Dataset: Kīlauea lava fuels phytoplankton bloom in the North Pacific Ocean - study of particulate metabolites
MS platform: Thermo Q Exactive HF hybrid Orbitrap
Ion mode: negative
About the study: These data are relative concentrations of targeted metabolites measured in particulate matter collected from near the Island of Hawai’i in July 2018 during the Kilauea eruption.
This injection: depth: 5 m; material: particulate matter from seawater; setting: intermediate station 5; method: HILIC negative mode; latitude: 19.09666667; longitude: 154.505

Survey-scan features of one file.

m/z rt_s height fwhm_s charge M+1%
185.045 671 6.2e4 23 - -
239.140 671 3.2e4 8 - -
214.783 672 5.1e4 10 - -
154.923 672 5.0e4 19 - -
250.963 672 4.4e4 8 - -
130.027 672 4.3e4 5 - -
165.040 672 3.9e4 6 - -
239.113 672 3.8e4 10 - -
247.966 672 2.7e4 8 - -
60.983 673 3.5e5 11 - -
178.815 673 2.8e5 22 - -
130.983 673 4.9e4 11 - -
208.950 673 4.2e4 13 - -
126.002 674 2.0e5 12 - -
117.018 674 6.5e4 12 - -
157.051 674 4.4e4 9 - -
148.113 674 3.0e4 12 - -
230.955 674 2.9e4 9 - -
176.956 675 5.6e4 20 - -
211.939 675 5.6e4 14 - -
171.067 675 5.3e4 9 - -
125.006 675 3.6e4 13 - -
61.001 676 3.3e5 12 - -
114.935 676 1.9e5 5 - -
112.985 676 7.1e4 54 - -
121.955 676 6.3e4 40 - -
98.024 676 5.4e4 25 - -
249.970 676 1.7e5 64 - -
61.017 676 9.3e4 16 - -
133.017 676 7.8e4 13 - -
216.781 676 6.7e4 19 - -
222.970 676 6.3e4 20 - -
270.066 676 5.4e4 18 - -
213.784 676 4.9e4 14 - -
60.974 677 5.1e4 10 - -
129.091 677 5.0e4 11 - -
61.114 678 1.9e5 4 - -
72.992 678 4.9e4 24 - -
248.054 679 4.8e4 23 - -
346.056 680 8.8e4 8 - -
161.979 680 5.3e4 23 - -
239.113 680 4.4e4 17 - -
157.000 681 6.4e4 25 - -
83.024 682 3.6e5 6 - -
109.040 682 3.3e5 4 - -
60.983 682 3.3e5 7 - -
132.056 682 2.5e5 19 - -
145.051 682 2.3e5 12 - -
92.024 682 2.0e5 4 - -
91.029 682 1.4e5 16 - -
148.051 682 1.4e5 5 - -
131.035 682 1.2e5 15 - -
136.051 682 1.2e5 5 - -
134.035 682 1.1e5 11 - -
120.056 682 1.1e5 26 - -
163.062 682 1.1e5 13 - -
121.051 682 9.8e4 27 - -
171.067 682 9.7e4 13 - -
110.035 682 9.6e4 9 - -
82.029 682 9.0e4 15 - -
118.040 682 8.2e4 33 - -
95.024 682 6.3e4 6 - -
111.019 682 6.1e4 16 - -
123.055 682 5.8e4 10 - -
175.061 682 5.5e4 7 - -
171.138 682 4.0e4 18 - -
196.065 683 6.2e4 32 - -
193.973 683 5.1e4 6 - -
85.028 683 4.0e4 15 - -
138.019 684 7.0e4 24 - -
137.940 684 5.8e4 14 - -
214.783 684 4.5e4 8 - -
129.055 684 3.5e4 5 - -
114.935 685 2.6e5 17 - -
61.027 685 1.3e5 19 - -
138.032 685 7.7e4 10 - -
193.017 685 7.5e4 7 - -
60.974 685 7.3e4 11 - -
208.950 685 4.2e4 6 - -
224.919 686 7.3e4 33 - -
239.107 686 4.5e4 28 - -
212.872 686 4.2e4 6 - -
65.013 687 1.2e5 14 - -
101.023 687 1.0e5 51 - -
61.036 687 8.6e4 25 - -
81.045 687 6.4e4 11 - -
60.978 687 5.2e4 16 - -
117.928 687 4.4e4 15 - -
226.916 687 4.3e4 12 - -
152.926 688 1.2e5 33 - -
130.040 688 7.7e4 26 - -
243.032 688 4.0e4 5 - -
80.964 689 2.5e5 42 - -
194.905 689 1.8e5 37 - -
157.051 689 8.8e4 17 - -
128.034 689 6.7e4 11 - -
239.140 689 4.3e4 15 - -
214.081 689 1.5e5 27 - -
170.937 689 8.1e4 41 - -
61.115 690 2.3e5 12 - -
127.050 690 8.8e4 10 - -
241.012 691 1.2e5 8 - -
170.996 691 1.1e5 63 - -
77.968 691 8.3e4 63 - -
168.015 691 8.1e4 8 - -
148.112 691 3.7e4 10 - -
185.981 691 3.6e4 4 - -
237.125 692 1.5e5 111 - -
307.053 692 9.7e4 10 - -
129.055 692 4.4e4 8 - -
116.949 692 4.3e4 18 - -
327.016 693 1.5e5 9 - -
347.033 693 1.2e5 9 - -
404.560 693 7.2e4 33 - -
254.882 694 1.6e5 27 - -
335.048 694 7.7e4 7 - -
96.984 694 6.5e4 33 - -
270.066 694 4.9e4 11 - -
289.042 695 3.6e5 9 1 16
172.957 695 2.9e5 38 - -
95.979 695 2.8e5 83 - -
325.019 695 2.6e5 9 - -
61.027 695 1.3e5 36 - -
195.051 695 8.2e4 9 - -
228.070 695 6.3e4 27 - -
103.039 695 6.2e4 55 - -
61.115 696 3.0e5 14 - -
60.869 696 2.8e5 7 - -
159.066 696 7.6e4 11 - -
147.029 696 6.6e4 30 - -
135.982 696 5.9e4 33 - -
129.091 696 5.0e4 9 - -
131.045 696 4.5e4 8 - -
435.074 697 3.0e5 8 - -
379.083 697 2.9e5 10 - -
388.123 697 2.6e5 9 - -
280.104 697 2.0e5 7 - -
423.034 697 1.9e5 7 - -
421.036 697 1.4e5 8 - -
399.155 697 1.2e5 12 - -
232.925 697 1.0e5 14 - -
387.115 697 8.2e4 7 - -
286.912 697 7.8e4 10 - -
332.860 697 5.8e4 7 - -
330.862 697 5.6e4 12 - -
208.934 698 3.1e5 21 - -
154.947 698 1.9e5 22 - -
210.931 698 1.5e5 17 - -
252.884 698 1.4e5 25 - -
243.135 698 7.7e4 7 - -
225.124 698 6.5e4 8 - -
287.125 699 3.6e5 9 1 18
114.935 699 2.8e5 7 - -
96.976 699 1.9e5 62 - -
363.079 699 1.1e5 12 - -
262.103 699 7.8e4 7 - -
321.050 699 7.6e4 12 - -
355.154 699 7.4e4 7 - -
154.923 699 5.9e4 11 - -
134.960 700 3.0e5 82 - -
375.119 700 2.4e5 9 - -
378.090 700 1.4e5 10 - -
269.115 700 1.2e5 8 - -
187.024 700 9.3e4 9 - -
111.008 700 8.4e4 7 - -
353.085 700 8.2e4 9 - -
139.003 700 7.5e4 7 - -
284.268 700 5.7e4 52 - -
178.037 700 1.7e5 8 - -
349.115 700 8.3e4 7 - -
390.120 700 8.0e4 7 - -
213.074 701 1.6e5 9 - -
61.017 701 8.4e4 24 - -
129.018 702 2.3e5 10 - -
224.919 702 8.4e4 34 - -
166.029 702 6.3e4 6 - -
136.957 702 6.0e4 35 - -
257.939 702 5.6e4 8 - -
137.940 702 4.8e4 5 - -
223.798 702 3.7e4 10 - -
85.028 703 1.3e5 13 - -
61.036 703 1.1e5 38 - -
227.747 703 8.6e4 24 - -
184.893 703 7.1e4 6 - -
348.881 703 6.6e4 5 - -
72.992 703 5.6e4 18 - -
114.935 704 2.7e5 12 - -
60.974 704 8.1e4 9 - -
98.024 705 7.4e4 24 - -
61.009 705 7.2e4 11 - -
222.970 705 4.5e4 10 - -
148.112 705 3.9e4 7 - -
162.976 706 6.4e4 22 - -
103.998 706 3.7e4 5 - -
60.957 707 1.3e5 27 - -
94.963 707 7.5e4 75 - -
135.006 707 6.0e4 13 - -
154.946 708 1.1e5 6 - -
176.956 708 8.2e4 32 - -
60.967 708 7.8e4 9 - -
